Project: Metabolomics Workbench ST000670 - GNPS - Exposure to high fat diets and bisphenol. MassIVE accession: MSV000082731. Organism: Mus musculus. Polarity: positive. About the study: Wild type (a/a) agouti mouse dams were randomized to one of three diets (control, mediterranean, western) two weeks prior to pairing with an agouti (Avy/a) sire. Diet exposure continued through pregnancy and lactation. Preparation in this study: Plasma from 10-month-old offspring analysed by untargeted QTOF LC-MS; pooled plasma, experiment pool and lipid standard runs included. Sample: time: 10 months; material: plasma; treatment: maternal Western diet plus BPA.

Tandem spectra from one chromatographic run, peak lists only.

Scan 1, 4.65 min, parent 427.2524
147.117 : 7
215.141 : 4
223.053 : 5
229.003 : 12
241.063 : 2
271.207 : 2
279.114 : 5
305.033 : 5
335.180 : 5
361.096 : 8
417.158 : 100
427.250 : 14

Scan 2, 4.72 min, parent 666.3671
433.153 : 3
453.122 : 3
509.184 : 11
565.247 : 7
621.310 : 100
666.367 : 85

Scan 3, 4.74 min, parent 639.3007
279.114 : 9
335.176 : 11
336.180 : 12
453.121 : 11
454.125 : 14
509.182 : 26
510.185 : 39
565.246 : 15
566.247 : 50
621.308 : 15
622.309 : 100
623.361 : 10
623.937 : 10
624.132 : 8

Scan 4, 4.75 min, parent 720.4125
100.112 : 8
184.072 : 2
509.186 : 2
512.198 : 2
621.307 : 8
624.316 : 6
659.264 : 68
720.411 : 100

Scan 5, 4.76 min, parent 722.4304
102.128 : 21
509.183 : 6
565.245 : 5
621.309 : 92
720.412 : 4
722.426 : 100

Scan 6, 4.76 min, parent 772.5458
184.072 : 16
433.155 : 3
453.121 : 3
509.183 : 14
565.244 : 8
621.307 : 100
722.424 : 40
772.546 : 94

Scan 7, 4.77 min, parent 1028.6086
184.072 : 4
391.285 : 2
509.181 : 3
565.245 : 8
621.308 : 100
638.335 : 41
780.553 : 15
798.562 : 27
1028.611 : 12

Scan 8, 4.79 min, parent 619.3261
184.072 : 4
223.050 : 6
224.052 : 3
279.115 : 4
280.120 : 3
336.178 : 3
453.117 : 4
454.121 : 6
509.179 : 18
510.187 : 37
565.246 : 16
566.248 : 44
566.450 : 100
602.467 : 2

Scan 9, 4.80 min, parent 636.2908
223.051 : 8
271.205 : 2
279.113 : 7
335.178 : 5
397.061 : 2
433.155 : 3
453.121 : 10
509.182 : 35
565.245 : 17
619.302 : 3
620.472 : 6
621.306 : 100

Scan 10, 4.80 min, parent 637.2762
279.114 : 2
335.177 : 4
453.122 : 3
509.183 : 15
565.244 : 14
620.493 : 4
621.308 : 100

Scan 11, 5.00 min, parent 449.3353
59.062 : 100
149.023 : 17
167.033 : 3
279.160 : 4
350.340 : 3
391.284 : 44
419.318 : 5
431.396 : 3
436.342 : 45
449.337 : 61

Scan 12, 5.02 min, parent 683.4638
59.062 : 7
385.291 : 1
511.184 : 2
567.259 : 2
610.270 : 2
622.309 : 2
623.317 : 8
625.409 : 12
643.288 : 5
653.468 : 1
670.375 : 1
670.466 : 38
670.549 : 1
683.462 : 100

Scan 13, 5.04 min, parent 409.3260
57.072 : 4
71.087 : 5
113.133 : 3
121.028 : 2
149.023 : 100
150.026 : 44
151.074 : 2
167.033 : 15
168.036 : 8
262.151 : 2
279.159 : 4
280.162 : 8
392.287 : 54
409.331 : 16

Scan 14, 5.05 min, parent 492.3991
102.128 : 100
149.023 : 21
150.026 : 9
167.034 : 3
251.046 : 9
279.160 : 3
307.109 : 19
363.171 : 43
391.283 : 6
392.286 : 21
409.334 : 5
419.234 : 34
475.297 : 51
492.404 : 47

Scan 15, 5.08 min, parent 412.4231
59.062 : 17
87.046 : 3
284.297 : 11
311.974 : 2
341.303 : 2
353.264 : 3
354.263 : 3
354.372 : 100
376.200 : 3
376.241 : 3
376.355 : 21
377.372 : 3
395.259 : 14
412.424 : 11

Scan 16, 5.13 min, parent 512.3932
125.059 : 18
280.117 : 11
327.198 : 15
375.323 : 25
389.331 : 15
391.315 : 8
391.355 : 20
407.349 : 43
413.264 : 59
425.339 : 16
435.344 : 50
478.387 : 100
495.377 : 14
512.399 : 86

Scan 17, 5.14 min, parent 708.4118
88.113 : 11
125.000 : 2
184.073 : 94
657.537 : 4
675.539 : 100
708.412 : 61

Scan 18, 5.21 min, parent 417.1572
147.115 : 11
159.081 : 5
193.046 : 7
215.145 : 5
223.053 : 5
229.004 : 7
271.206 : 6
305.042 : 6
352.330 : 6
352.360 : 89
353.185 : 8
353.225 : 11
353.361 : 100
417.159 : 91

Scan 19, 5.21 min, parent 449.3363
59.062 : 100
147.114 : 5
229.007 : 9
300.162 : 3
352.357 : 23
353.362 : 11
353.383 : 3
417.159 : 36
417.278 : 3
449.338 : 25

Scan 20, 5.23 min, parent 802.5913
184.073 : 24
185.076 : 1
571.373 : 1
630.447 : 3
776.520 : 15
784.586 : 44
802.588 : 100

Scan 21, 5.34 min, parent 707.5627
184.073 : 44
185.077 : 12
186.078 : 7
524.503 : 4
648.488 : 5
702.549 : 2
703.564 : 100
707.564 : 41

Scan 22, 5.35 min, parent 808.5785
184.074 : 34
219.173 : 4
346.175 : 5
564.340 : 7
648.486 : 4
703.562 : 10
707.565 : 11
723.540 : 6
723.567 : 3
728.519 : 26
764.553 : 3
782.504 : 10
782.568 : 99
808.581 : 100

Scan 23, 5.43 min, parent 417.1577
147.116 : 8
215.141 : 3
223.051 : 6
229.002 : 7
254.249 : 3
271.200 : 3
279.112 : 4
331.336 : 7
335.177 : 8
349.346 : 20
361.096 : 7
366.256 : 4
366.372 : 100
417.158 : 81

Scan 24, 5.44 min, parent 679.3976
59.062 : 9
184.072 : 2
340.358 : 14
415.178 : 4
621.345 : 69
679.390 : 100

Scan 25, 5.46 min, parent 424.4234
59.063 : 36
59.085 : 3
239.151 : 9
304.258 : 2
347.369 : 2
362.336 : 12
371.323 : 7
388.355 : 100
424.425 : 19

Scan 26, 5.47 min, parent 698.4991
119.085 : 14
385.293 : 3
413.322 : 3
469.369 : 2
519.364 : 5
533.378 : 3
653.437 : 100
656.164 : 3
670.466 : 26
698.497 : 93

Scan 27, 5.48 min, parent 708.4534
88.113 : 5
385.295 : 6
413.321 : 3
519.373 : 6
533.342 : 5
612.168 : 2
621.348 : 7
653.437 : 86
656.168 : 10
670.468 : 17
698.180 : 3
698.497 : 100

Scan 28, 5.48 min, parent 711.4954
59.062 : 10
146.982 : 3
488.477 : 2
528.472 : 53
621.348 : 3
652.465 : 100
653.441 : 24
656.163 : 4
670.462 : 6
698.494 : 33
708.413 : 14
708.453 : 9
708.559 : 9

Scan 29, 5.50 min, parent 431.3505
149.096 : 5
151.074 : 10
163.112 : 7
165.091 : 35
166.093 : 9
167.070 : 37
177.092 : 7
191.105 : 5
193.086 : 5
205.122 : 10
207.101 : 7
403.359 : 4
413.342 : 5
429.372 : 100

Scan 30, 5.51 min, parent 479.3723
88.112 : 15
125.059 : 9
127.075 : 9
289.287 : 11
307.299 : 18
363.328 : 5
373.347 : 5
391.356 : 15
419.352 : 43
431.356 : 6
433.367 : 100
437.360 : 11
461.359 : 18
479.377 : 52

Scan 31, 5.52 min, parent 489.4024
59.063 : 43
165.094 : 3
167.070 : 5
289.285 : 5
307.302 : 9
363.325 : 4
391.355 : 19
415.358 : 7
419.351 : 62
433.366 : 56
437.364 : 12
461.361 : 15
479.379 : 60
489.405 : 100

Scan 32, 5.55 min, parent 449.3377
59.062 : 100
149.023 : 40
165.092 : 18
167.032 : 6
289.181 : 21
307.188 : 6
391.280 : 19
429.372 : 64
429.398 : 5
430.373 : 5
431.382 : 21
447.344 : 67
447.381 : 19
449.343 : 44

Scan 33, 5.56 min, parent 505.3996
59.063 : 13
149.022 : 2
165.090 : 11
177.090 : 2
191.106 : 2
205.120 : 2
401.338 : 2
429.370 : 100
447.343 : 5
447.379 : 4
470.369 : 2
505.396 : 14

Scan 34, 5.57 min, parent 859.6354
184.073 : 22
413.264 : 100
469.329 : 7
469.362 : 13
668.440 : 5
727.569 : 98
859.634 : 36

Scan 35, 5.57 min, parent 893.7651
165.091 : 8
413.264 : 100
429.370 : 39
430.378 : 7
469.328 : 9
469.361 : 12
614.518 : 13
615.525 : 11
616.527 : 25
727.569 : 16
806.559 : 6
859.574 : 13
859.635 : 39
893.758 : 8

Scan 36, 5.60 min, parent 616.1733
325.310 : 1
369.346 : 1
383.335 : 3
498.148 : 3
500.135 : 1
500.370 : 2
500.429 : 11
500.464 : 1
557.163 : 11
614.233 : 1
616.175 : 100

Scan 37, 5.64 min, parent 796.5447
184.073 : 20
613.469 : 2
737.473 : 2
754.531 : 14
756.549 : 3
768.490 : 4
768.549 : 7
768.581 : 2
774.560 : 100
796.547 : 37

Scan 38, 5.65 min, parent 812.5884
184.073 : 30
219.173 : 8
625.518 : 8
627.504 : 7
751.489 : 2
752.526 : 3
754.533 : 83
801.547 : 3
804.552 : 3
810.585 : 100
812.592 : 50

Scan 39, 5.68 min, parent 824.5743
184.073 : 44
185.075 : 7
805.555 : 100
806.568 : 3
824.577 : 32

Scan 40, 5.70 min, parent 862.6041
184.073 : 43
804.550 : 82
854.565 : 100
862.598 : 27

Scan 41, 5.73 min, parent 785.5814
184.072 : 21
185.076 : 6
186.077 : 4
219.173 : 26
220.176 : 11
783.560 : 100
785.574 : 70

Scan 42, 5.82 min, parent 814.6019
184.073 : 23
756.552 : 100
780.551 : 6
781.555 : 6
792.551 : 14
814.598 : 40

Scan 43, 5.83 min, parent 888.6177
184.073 : 10
341.305 : 3
342.309 : 3
627.532 : 11
628.537 : 69
756.552 : 6
830.568 : 100
888.611 : 26

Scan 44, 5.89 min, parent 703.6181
86.097 : 4
125.000 : 10
184.073 : 100
184.850 : 4
184.863 : 7
184.959 : 11
185.065 : 10
185.166 : 8
685.561 : 19
701.322 : 11

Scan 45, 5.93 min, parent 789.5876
184.072 : 30
313.276 : 3
314.277 : 4
339.286 : 4
340.291 : 4
361.271 : 3
362.272 : 3
577.516 : 3
578.519 : 14
596.531 : 3
647.503 : 7
648.504 : 100
756.549 : 26
780.549 : 3

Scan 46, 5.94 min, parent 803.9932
124.999 : 2
184.073 : 100
185.075 : 3
621.481 : 12
648.503 : 10
703.575 : 2
745.476 : 13
756.555 : 3
782.566 : 28
783.571 : 36
784.573 : 14
789.525 : 10
789.611 : 11

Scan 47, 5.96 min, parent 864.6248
184.073 : 11
645.482 : 3
769.475 : 2
806.567 : 100
828.548 : 11
864.619 : 17

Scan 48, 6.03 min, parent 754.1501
184.073 : 51
565.515 : 3
725.554 : 3
744.549 : 100

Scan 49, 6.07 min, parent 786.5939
184.073 : 18
185.076 : 2
186.077 : 2
645.487 : 2
726.555 : 1
727.474 : 1
743.461 : 1
776.578 : 23
784.060 : 1
786.591 : 100

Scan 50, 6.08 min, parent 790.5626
184.073 : 15
369.351 : 28
404.388 : 9
607.466 : 5
649.511 : 3
731.461 : 6
732.551 : 15
751.573 : 2
752.575 : 2
776.533 : 1
786.508 : 2
786.588 : 19
787.052 : 2
790.565 : 100

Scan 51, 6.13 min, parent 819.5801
184.073 : 23
732.549 : 4
794.565 : 100
807.572 : 3
808.577 : 3
819.572 : 25

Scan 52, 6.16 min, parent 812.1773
184.073 : 19
185.076 : 7
186.077 : 6
810.582 : 100

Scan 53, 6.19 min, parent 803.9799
184.072 : 60
185.076 : 9
186.078 : 4
621.480 : 7
734.556 : 3
735.558 : 100
745.472 : 7
782.566 : 38
783.571 : 47
784.571 : 16

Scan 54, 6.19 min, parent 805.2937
184.073 : 100
185.075 : 4
621.479 : 15
622.486 : 15
645.486 : 3
735.558 : 8
745.475 : 12
746.476 : 14
769.478 : 3
782.568 : 35
783.569 : 29
784.569 : 14
785.570 : 3
803.602 : 14

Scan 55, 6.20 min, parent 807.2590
86.098 : 4
125.000 : 8
184.073 : 100
184.851 : 2
184.864 : 3
184.960 : 5
185.075 : 22
496.337 : 2
804.984 : 15
805.564 : 3

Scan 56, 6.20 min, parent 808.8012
125.000 : 4
184.073 : 100
185.076 : 36
186.078 : 15
805.986 : 9

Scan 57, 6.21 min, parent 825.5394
125.000 : 3
184.073 : 66
185.076 : 19
186.078 : 7
808.574 : 100
809.590 : 3

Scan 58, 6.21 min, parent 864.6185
184.072 : 17
782.558 : 3
806.568 : 100
808.577 : 30
825.598 : 8
864.617 : 30

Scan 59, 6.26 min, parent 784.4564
125.000 : 4
184.073 : 100
185.076 : 39
186.078 : 17
782.062 : 9

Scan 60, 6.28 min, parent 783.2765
86.098 : 3
125.000 : 7
184.073 : 100
184.851 : 3
184.865 : 2
184.961 : 5
185.076 : 23
496.339 : 2
497.342 : 2
781.064 : 13

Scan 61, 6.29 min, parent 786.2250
125.000 : 4
184.073 : 100
185.076 : 34
186.077 : 24
187.080 : 5
783.572 : 25
784.067 : 2

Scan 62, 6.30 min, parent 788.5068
184.073 : 18
185.076 : 6
186.077 : 6
758.570 : 3
759.570 : 4
782.562 : 4
783.575 : 4
784.571 : 3
785.577 : 36
786.581 : 100

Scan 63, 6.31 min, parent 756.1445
184.073 : 12
579.533 : 100

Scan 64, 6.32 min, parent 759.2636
86.098 : 4
125.000 : 8
184.073 : 100
184.850 : 3
184.864 : 3
184.960 : 5
185.075 : 24
496.338 : 2
497.341 : 2
757.139 : 11

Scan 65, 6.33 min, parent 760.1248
86.098 : 2
125.000 : 5
184.073 : 100
185.076 : 31
186.078 : 8
757.138 : 2
758.136 : 3

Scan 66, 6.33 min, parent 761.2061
125.000 : 3
184.074 : 100
185.076 : 31
186.078 : 17
759.139 : 3

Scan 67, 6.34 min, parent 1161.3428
184.073 : 45
185.076 : 16
186.078 : 9
758.567 : 27
759.569 : 8
760.574 : 36
761.576 : 100
780.546 : 8
781.552 : 6
782.567 : 40
783.572 : 8
804.549 : 3
805.551 : 3
806.566 : 4

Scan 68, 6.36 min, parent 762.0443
124.999 : 3
184.073 : 100
185.076 : 33
186.077 : 27
187.080 : 4
758.565 : 42

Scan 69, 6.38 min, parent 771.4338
184.073 : 16
185.076 : 2
579.533 : 60
580.536 : 24
581.539 : 24
582.543 : 61
623.500 : 100
754.558 : 7
758.565 : 6
759.568 : 4
760.577 : 3
764.526 : 67

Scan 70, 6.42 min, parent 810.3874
124.999 : 3
184.073 : 100
185.076 : 32
186.077 : 11
807.990 : 7
808.582 : 4

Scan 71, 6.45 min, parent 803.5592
184.073 : 31
502.328 : 3
504.346 : 2
649.519 : 46
782.565 : 15
784.585 : 4
787.599 : 3
790.571 : 100

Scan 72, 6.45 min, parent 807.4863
184.073 : 100
185.076 : 10
624.504 : 8
748.496 : 10
784.584 : 6
803.557 : 4
804.987 : 4

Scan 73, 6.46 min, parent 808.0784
125.000 : 5
184.073 : 100
184.961 : 5
185.072 : 3
522.355 : 4
805.995 : 14

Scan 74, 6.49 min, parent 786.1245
125.000 : 5
184.073 : 100
185.076 : 25
186.077 : 5
746.566 : 4
783.064 : 2
784.065 : 2

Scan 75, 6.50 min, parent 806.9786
125.000 : 3
184.073 : 100
185.076 : 3
580.537 : 2
601.516 : 2
623.500 : 8
624.501 : 3
747.490 : 9
748.495 : 4
784.582 : 5
785.586 : 4
786.588 : 4
796.581 : 31

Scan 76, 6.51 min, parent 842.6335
184.072 : 35
623.496 : 3
747.484 : 3
784.582 : 100
806.565 : 41
807.569 : 27
808.582 : 2
842.624 : 77

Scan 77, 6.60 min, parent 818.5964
184.073 : 21
185.076 : 1
635.498 : 1
759.493 : 1
784.581 : 1
785.583 : 1
808.579 : 14
809.585 : 9
810.591 : 9
811.595 : 6
812.607 : 1
815.976 : 1
816.585 : 5
818.602 : 100

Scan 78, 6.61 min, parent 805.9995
184.073 : 76
651.537 : 3
784.580 : 7
785.583 : 6
786.591 : 2
792.588 : 100

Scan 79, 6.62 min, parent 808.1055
86.098 : 2
125.000 : 6
184.074 : 100
184.851 : 3
184.865 : 2
184.961 : 6
185.068 : 4
185.168 : 3
496.340 : 4
552.344 : 2
805.995 : 17
806.567 : 3

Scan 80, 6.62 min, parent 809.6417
86.098 : 3
125.000 : 7
184.073 : 100
184.851 : 2
184.960 : 5
185.076 : 29
806.995 : 17

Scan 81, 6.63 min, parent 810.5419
125.000 : 5
184.073 : 100
184.961 : 4
185.076 : 22
186.078 : 8
808.001 : 13

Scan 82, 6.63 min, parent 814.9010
125.001 : 3
184.073 : 76
185.076 : 15
186.078 : 7
810.595 : 100

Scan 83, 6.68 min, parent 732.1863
124.999 : 2
184.072 : 100
185.075 : 9
355.282 : 3
383.313 : 2

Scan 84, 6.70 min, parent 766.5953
184.073 : 12
625.518 : 100
760.580 : 3

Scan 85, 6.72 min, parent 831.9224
184.073 : 44
783.573 : 3
784.582 : 100

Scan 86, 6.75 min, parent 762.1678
86.098 : 2
125.000 : 5
184.073 : 100
185.076 : 31
186.077 : 8
757.618 : 2
759.144 : 2
760.143 : 4

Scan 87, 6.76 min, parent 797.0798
124.999 : 3
184.072 : 100
185.075 : 21
186.077 : 7
385.271 : 11
390.276 : 4
633.524 : 3
760.583 : 7
761.578 : 5
762.586 : 6
774.538 : 21
774.586 : 49
782.561 : 5

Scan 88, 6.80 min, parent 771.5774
184.073 : 100
185.076 : 16
186.077 : 6
504.342 : 3
577.519 : 4
579.531 : 5
599.500 : 8
723.492 : 15
724.500 : 2
760.583 : 87
761.588 : 17
763.595 : 5
764.593 : 96
769.134 : 2

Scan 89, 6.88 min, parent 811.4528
86.098 : 3
125.000 : 7
184.072 : 100
184.851 : 3
184.863 : 3
184.959 : 6
185.075 : 27
524.368 : 3
525.372 : 3
809.001 : 21

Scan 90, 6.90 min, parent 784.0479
125.000 : 6
184.073 : 100
185.077 : 4

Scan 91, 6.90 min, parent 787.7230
86.098 : 3
125.001 : 7
184.073 : 100
184.852 : 3
184.865 : 3
184.961 : 6
185.076 : 32
524.370 : 2
525.374 : 3
785.081 : 17
